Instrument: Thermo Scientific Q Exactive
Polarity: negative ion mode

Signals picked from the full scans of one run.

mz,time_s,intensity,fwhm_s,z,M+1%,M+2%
300.991,876,6.4e4,7,-,-,-
166.983,877,4.2e5,11,-,-,-
343.001,877,2.8e5,22,-,-,-
442.992,877,2.7e5,10,-,-,-
516.950,877,2.5e5,11,-,-,-
434.948,877,2.4e5,8,-,-,-
508.963,877,1.8e5,8,-,-,-
265.074,877,1.7e5,10,-,-,-
352.212,877,1.6e5,8,-,-,-
227.004,877,1.6e5,6,-,-,-
245.097,877,1.2e5,8,-,-,-
524.995,877,1.2e5,12,-,-,-
268.041,877,9.4e4,8,-,-,-
156.027,877,8.5e4,10,-,-,-
267.090,877,8.3e4,21,-,-,-
130.060,877,5.8e4,109,-,-,-
180.037,879,4.3e5,12,-,-,-
197.048,879,2.7e5,17,-,-,-
390.000,879,2.2e5,11,-,-,-
137.027,879,1.6e5,26,-,-,-
754.973,879,1.4e5,22,-,-,-
425.004,879,1.4e5,12,-,-,-
282.057,879,1.3e5,8,-,-,-
156.998,879,1.3e5,14,-,-,-
350.044,879,1.1e5,15,-,-,-
340.989,879,9.9e4,7,-,-,-
141.041,880,3.1e5,12,-,-,-
412.991,880,1.7e5,7,-,-,-
590.967,880,1.7e5,12,-,-,-
432.047,880,1.5e5,11,-,-,-
524.966,880,1.4e5,10,-,-,-
258.047,880,1.2e5,22,-,-,-
313.171,880,1.2e5,7,-,-,-
198.975,880,1.2e5,25,-,-,-
494.969,880,1.1e5,7,-,-,-
927.967,880,1.1e5,8,-,-,-
512.985,882,3.4e5,19,-,-,-
565.968,882,2.6e5,7,-,-,-
721.958,882,2.4e5,8,-,-,-
688.973,882,2.4e5,15,-,-,-
672.970,882,2.2e5,10,-,-,-
639.955,882,1.9e5,10,-,-,-
647.971,882,1.9e5,15,-,-,-
576.972,882,1.9e5,12,-,-,-
225.994,882,1.3e5,19,-,-,-
802.952,882,1.3e5,14,-,-,-
141.195,882,1.2e5,8,-,-,-
568.985,882,6.4e4,7,-,-,-
517.954,882,6.3e4,7,-,-,-
141.966,883,4.2e5,15,-,-,-
201.020,883,3.2e5,11,-,-,-
676.992,883,2.1e5,8,-,-,-
729.974,883,1.7e5,7,-,-,-
884.955,883,1.6e5,10,-,-,-
364.060,883,1.5e5,19,-,-,-
595.490,883,1.5e5,18,-,-,-
141.124,883,1.4e5,14,-,-,-
463.969,883,7.8e4,12,-,-,-
836.976,883,7.1e4,10,-,-,-
504.970,884,2.9e5,6,-,-,-
157.011,884,2.2e5,15,-,-,-
587.475,884,1.7e5,11,-,-,-
507.006,884,1.6e5,12,-,-,-
638.947,884,1.3e5,14,-,-,-
886.463,884,8.3e4,14,-,-,-
99.038,884,4.6e4,15,-,-,-
140.992,886,4.0e5,12,-,-,-
140.985,886,3.3e5,15,-,-,-
885.961,886,2.7e5,7,-,-,-
803.961,886,2.7e5,6,2,60,-
669.477,886,2.5e5,19,-,-,-
140.987,886,2.0e5,8,-,-,-
606.969,886,1.9e5,12,-,-,-
554.489,886,1.9e5,15,2,99,-
813.015,886,1.4e5,10,-,-,-
262.876,886,1.4e5,25,-,-,-
330.999,886,1.4e5,10,-,-,-
545.015,886,8.5e4,22,-,-,-
967.966,886,8.0e4,14,-,-,-
621.997,886,7.6e4,7,-,-,-
966.958,886,7.0e4,12,-,-,-
365.031,886,6.8e4,14,-,-,-
362.981,887,3.4e5,22,-,-,-
792.482,887,3.3e5,17,-,-,-
635.990,887,3.3e5,14,-,-,-
740.978,887,2.6e5,25,-,-,-
318.068,887,2.0e5,10,-,-,-
292.003,887,2.0e5,10,-,-,-
720.950,887,1.9e5,8,-,-,-
845.463,887,1.8e5,8,2,100,-
140.008,887,1.7e5,14,-,-,-
344.810,887,1.5e5,12,-,-,-
374.013,887,1.2e5,28,-,-,-
389.005,887,6.2e4,14,-,-,-
347.019,888,3.7e5,21,-,-,-
673.027,888,3.5e5,18,-,-,-
822.981,888,3.3e5,23,-,-,-
381.009,888,3.3e5,8,-,-,-
576.997,888,3.2e5,18,-,-,-
82.003,888,2.9e5,7,-,-,-
731.012,888,2.8e5,19,-,-,-
628.477,888,2.5e5,14,-,-,-
751.980,888,2.1e5,8,-,-,-
265.016,888,1.9e5,27,-,-,-
447.034,888,7.1e4,17,-,-,-
633.978,888,6.2e4,12,-,-,-
125.993,888,5.5e4,15,-,-,-
592.027,890,4.0e5,21,-,-,-
225.026,890,3.3e5,26,-,-,-
755.992,890,2.3e5,8,-,-,-
345.218,890,1.8e5,17,-,-,-
224.999,890,1.8e5,22,-,-,-
770.975,890,1.7e5,8,-,-,-
895.016,890,8.2e4,14,-,-,-
956.987,890,7.9e4,8,-,-,-
554.014,891,3.1e5,18,-,-,-
128.004,891,2.9e5,28,-,-,-
838.497,891,1.1e5,26,-,-,-
674.979,891,9.2e4,12,-,-,-
658.975,893,4.0e5,25,-,-,-
534.493,893,3.8e5,24,2,47,-
860.993,893,3.6e5,22,-,-,-
619.019,893,3.0e5,17,-,-,-
632.524,893,2.9e5,20,-,-,-
494.994,893,2.6e5,11,-,-,-
945.008,893,2.0e5,20,-,-,-
375.178,893,1.7e5,12,-,-,-
203.032,893,1.6e5,27,-,-,-
504.995,893,7.2e4,23,-,-,-
833.483,894,4.1e5,11,-,-,-
662.008,894,3.7e5,12,-,-,-
718.045,894,3.0e5,18,-,-,-
874.484,894,2.9e5,8,-,-,-
837.995,894,2.4e5,6,-,-,-
701.022,894,2.1e5,12,-,-,-
426.737,894,6.7e4,17,-,-,-
282.975,894,6.7e4,10,-,-,-
72.072,894,4.8e4,13,-,-,-
646.017,895,3.1e5,20,-,-,-
280.978,895,2.9e5,19,-,-,-
141.051,895,1.9e5,14,-,-,-
687.521,895,1.9e5,10,-,-,-
308.030,897,4.0e5,23,-,-,-
124.001,897,3.7e5,35,-,-,-
118.969,897,3.6e5,25,-,-,-
897.495,897,3.5e5,31,-,-,-
751.480,897,3.1e5,19,-,-,-
703.512,897,3.0e5,7,-,-,-
710.479,897,2.9e5,22,-,-,-
915.485,897,2.8e5,12,-,-,-
471.008,897,2.3e5,25,-,-,-
691.185,897,2.1e5,26,-,-,-
785.514,897,2.0e5,17,-,-,-
675.039,897,1.8e5,11,-,-,-
800.048,897,1.7e5,17,-,-,-
744.011,898,4.0e5,8,2,53,-
985.507,898,3.4e5,12,-,-,-
616.997,898,3.0e5,24,-,-,-
826.516,898,2.3e5,10,-,-,-
974.028,898,2.2e5,14,-,-,-
633.538,899,3.7e5,14,-,-,-
635.991,899,2.7e5,7,-,-,-
105.038,899,2.6e5,15,-,-,-
908.017,899,2.4e5,9,-,-,-
715.645,899,2.3e5,13,-,-,-
155.032,899,2.2e5,30,-,-,-
669.978,899,1.8e5,5,-,-,-
364.978,899,9.8e4,7,-,-,-
456.016,901,2.1e5,10,-,-,-
757.042,901,3.6e5,14,-,-,-
101.060,901,3.3e5,4,-,-,-
956.486,901,2.6e5,11,-,-,-
222.982,901,2.0e5,8,-,-,-
673.990,901,2.0e5,15,-,-,-
880.545,901,1.8e5,12,-,-,-
209.999,902,2.5e5,17,-,-,-
563.514,902,2.4e5,12,-,-,-
715.652,902,2.0e5,8,-,-,-
949.018,902,1.0e5,7,-,-,-
210.007,902,8.6e4,7,-,-,-
141.048,903,3.1e5,11,-,-,-
851.527,903,1.7e5,9,-,-,-
305.085,903,1.4e5,12,-,-,-
839.545,903,9.9e4,13,-,-,-
658.499,903,8.2e4,9,-,-,-
456.008,903,8.1e4,21,-,-,-
93.476,903,5.9e4,4,-,-,-
632.530,903,3.1e5,7,-,-,-
347.019,903,2.9e5,14,-,-,-
374.005,903,2.4e5,7,-,-,-
962.548,903,1.9e5,4,-,-,-
306.198,903,1.8e5,8,-,-,-
927.968,903,1.0e5,12,-,-,-
942.997,903,9.2e4,2,-,-,-
85.595,903,8.1e4,26,-,-,-
636.492,903,8.0e4,8,-,-,-
792.482,904,3.6e5,8,-,-,-
867.016,904,3.0e5,7,-,-,-
621.007,904,2.8e5,4,-,-,-
810.524,904,1.8e5,7,-,-,-
577.547,904,9.9e4,22,-,-,-
140.008,904,9.5e4,8,-,-,-
826.015,904,4.2e5,7,-,-,-
551.448,904,4.2e5,10,-,-,-
698.999,904,3.3e5,26,-,-,-
158.939,904,2.3e5,11,-,-,-
305.856,904,2.0e5,12,-,-,-
687.521,904,1.9e5,3,-,-,-
387.787,904,1.9e5,7,-,-,-
444.984,904,1.8e5,20,-,-,-
586.998,904,9.7e4,7,-,-,-
949.518,904,8.5e4,2,-,-,-
905.008,905,3.4e5,22,-,-,-
635.991,905,2.7e5,8,-,-,-
701.022,905,2.5e5,6,-,-,-
305.082,905,2.1e5,6,-,-,-
223.057,905,1.3e5,20,-,-,-
387.112,905,9.0e4,22,-,-,-
796.325,905,5.6e4,3,-,-,-
674.537,906,4.0e5,3,-,-,-
144.024,906,3.8e5,9,-,-,-
785.014,906,3.6e5,7,-,-,-
717.017,906,2.8e5,3,-,-,-
172.957,906,1.7e5,6,-,-,-
636.018,906,8.0e4,7,-,-,-
955.986,906,4.1e5,13,-,-,-
633.546,906,3.3e5,17,-,-,-
781.002,906,3.1e5,3,-,-,-
82.003,906,2.2e5,11,-,-,-
933.529,906,2.1e5,4,-,-,-
662.510,906,2.1e5,5,-,-,-
714.427,906,1.9e5,12,-,-,-
387.785,906,1.8e5,19,-,-,-
967.967,906,9.1e4,7,-,-,-
826.015,907,3.8e5,2,-,-,-
703.010,907,3.3e5,16,-,-,-
486.006,907,1.4e5,5,-,-,-
305.077,907,8.2e4,3,-,-,-
797.494,907,5.2e4,3,-,-,-
141.000,908,3.8e5,5,-,-,-
649.008,908,3.7e5,6,-,-,-
985.507,908,3.1e5,6,-,-,-
141.048,908,2.3e5,12,-,-,-
140.987,908,2.1e5,17,-,-,-
919.998,908,1.7e5,3,2,98,-
728.522,908,1.6e5,6,-,-,-
851.525,908,1.4e5,3,-,-,-
113.993,908,8.3e4,20,-,-,-
534.492,908,2.9e5,4,-,-,-
141.049,908,2.6e5,2,-,-,-
813.014,908,2.1e5,5,-,-,-
904.983,908,1.9e5,7,-,-,-
751.981,908,1.6e5,3,-,-,-
755.993,908,1.5e5,8,-,-,-
754.973,908,8.5e4,6,-,-,-
426.736,908,7.2e4,7,-,-,-
669.980,908,6.7e4,7,-,-,-
493.491,908,6.4e4,4,-,-,-
590.966,908,6.0e4,6,-,-,-
427.300,908,5.6e4,7,-,-,-
141.042,909,3.6e5,4,-,-,-
740.977,909,2.7e5,8,-,-,-
429.022,909,2.6e5,5,-,-,-
731.011,909,2.5e5,4,-,-,-
238.994,909,2.4e5,10,-,-,-
412.991,909,1.6e5,3,-,-,-
82.003,909,1.6e5,4,-,-,-
344.810,909,1.6e5,10,-,-,-
845.964,909,1.6e5,3,-,-,-
463.011,909,1.5e5,10,-,-,-
553.987,909,4.0e5,7,-,-,-
512.986,909,3.2e5,5,-,-,-
927.967,909,1.4e5,7,-,-,-
534.993,909,6.9e4,3,-,-,-
97.026,909,4.0e4,8,-,-,-
710.479,910,2.6e5,4,2,54,-
186.038,910,1.8e5,3,-,-,-
721.956,910,1.7e5,2,-,-,-
942.997,910,1.1e5,3,-,-,-
729.974,910,6.4e4,5,-,-,-
672.969,910,6.0e4,6,-,-,-
586.973,910,4.3e5,7,-,-,-
885.964,910,1.8e5,2,-,-,-
688.972,910,1.4e5,4,-,-,-
587.474,910,1.2e5,4,-,-,-
140.009,910,1.1e5,5,-,-,-
554.489,910,6.4e4,3,-,-,-
545.972,911,2.7e5,6,-,-,-
494.994,911,1.8e5,3,-,-,-
647.971,911,1.4e5,4,-,-,-
606.969,911,1.4e5,3,-,-,-
149.055,911,1.2e5,27,-,-,-
305.084,911,1.2e5,4,-,-,-
223.058,911,1.1e5,6,-,-,-
845.463,911,1.1e5,4,-,-,-
141.177,911,9.8e4,6,-,-,-
803.961,911,1.7e5,6,-,-,-
595.491,911,1.4e5,6,-,-,-
180.931,911,1.2e5,17,-,-,-
524.966,911,1.1e5,6,-,-,-
545.014,911,1.1e5,5,-,-,-
121.021,911,8.6e4,2,-,-,-
505.472,911,5.2e4,5,-,-,-
557.952,911,4.2e4,8,-,-,-
493.985,911,3.8e4,6,-,-,-
181.035,912,2.5e5,6,-,-,-
329.987,912,2.2e5,11,-,-,-
504.970,912,1.9e5,7,-,-,-
442.992,912,1.6e5,3,-,-,-
463.969,912,1.5e5,5,-,-,-
141.195,912,1.4e5,5,-,-,-
884.955,912,1.3e5,7,-,-,-
345.221,912,1.3e5,8,-,-,-
344.812,912,1.3e5,6,-,-,-
181.087,912,1.2e5,12,-,-,-
224.999,912,1.2e5,15,-,-,-
802.952,912,1.2e5,6,-,-,-
263.149,912,1.1e5,8,-,-,-
131.090,912,1.0e5,3,-,-,-
508.963,912,4.3e4,6,-,-,-
180.037,913,3.9e5,5,-,-,-
390.000,913,3.7e5,7,-,-,-
201.020,913,2.3e5,7,-,-,-
137.027,913,1.9e5,5,-,-,-
360.989,913,1.5e5,11,-,-,-
565.968,913,1.5e5,7,-,-,-
576.972,913,1.4e5,7,-,-,-
472.003,913,1.3e5,6,-,-,-
639.955,913,1.3e5,3,-,-,-
318.068,913,1.2e5,4,-,-,-
720.949,913,1.1e5,3,-,-,-
183.013,913,1.1e5,10,-,-,-
141.052,913,1.0e5,5,-,-,-
141.124,913,1.0e5,9,-,-,-
212.090,913,8.2e4,6,-,-,-
636.992,913,4.3e4,3,-,-,-
396.971,913,4.2e4,3,-,-,-
120.016,913,4.1e5,5,-,-,-
225.994,913,3.8e5,6,-,-,-
236.065,913,3.3e5,10,-,-,-
140.993,913,2.8e5,6,-,-,-
197.048,913,2.5e5,7,-,-,-
307.997,913,2.5e5,7,-,-,-
381.009,913,1.9e5,16,-,-,-
141.042,913,1.8e5,5,-,-,-
100.009,913,1.7e5,19,-,-,-
375.178,913,1.3e5,3,-,-,-
99.037,913,1.2e5,11,-,-,-
203.032,913,1.1e5,7,-,-,-
123.048,913,7.1e4,2,-,-,-
404.003,913,6.2e4,3,-,-,-
116.071,914,4.2e5,8,1,5,-
598.954,914,3.2e5,7,-,-,-
116.934,914,3.0e5,5,-,-,-
118.051,914,1.7e5,16,-,-,-
352.212,914,1.7e5,6,-,-,-
185.076,914,1.5e5,4,-,-,-
265.074,914,1.3e5,5,-,-,-
638.946,914,1.3e5,4,-,-,-
235.181,914,1.3e5,6,-,-,-
494.969,914,9.5e4,7,-,-,-
681.961,914,8.6e4,2,-,-,-
704.918,914,7.5e4,7,-,-,-
258.047,914,7.0e4,6,-,-,-
168.066,914,7.0e4,3,-,-,-
245.097,914,6.5e4,5,-,-,-
421.001,914,6.4e4,3,-,-,-
400.071,914,6.3e4,4,-,-,-
141.057,914,4.7e4,7,-,-,-
222.030,914,4.6e4,3,-,-,-
516.950,914,2.5e5,7,-,-,-
227.004,914,1.4e5,5,-,-,-
118.041,914,1.2e5,41,-,-,-
117.001,914,9.1e4,4,-,-,-
200.023,914,6.9e4,5,-,-,-
483.965,914,6.8e4,5,-,-,-
157.087,914,6.5e4,7,-,-,-
93.046,914,5.8e4,14,-,-,-
346.010,914,5.5e4,5,-,-,-
330.999,914,5.5e4,4,-,-,-
105.989,915,3.3e5,4,-,-,-
166.983,915,3.2e5,6,-,-,-
305.190,915,2.2e5,6,-,-,-
283.028,915,1.4e5,27,-,-,-
98.975,915,1.2e5,10,-,-,-
343.001,915,1.1e5,8,-,-,-
101.006,915,1.0e5,5,-,-,-
387.265,915,9.1e4,5,-,-,-
142.011,915,7.8e4,5,-,-,-
110.072,915,5.6e4,5,-,-,-
426.961,915,5.5e4,8,-,-,-
340.050,915,4.9e4,8,-,-,-
154.940,915,4.7e4,3,-,-,-
116.928,915,3.9e5,7,-,-,-
304.856,915,1.5e5,4,-,-,-
221.154,915,5.2e4,6,-,-,-
142.074,916,2.1e5,6,-,-,-
104.035,916,1.7e5,8,-,-,-
278.986,916,9.8e4,7,-,-,-
105.955,916,6.1e4,6,-,-,-
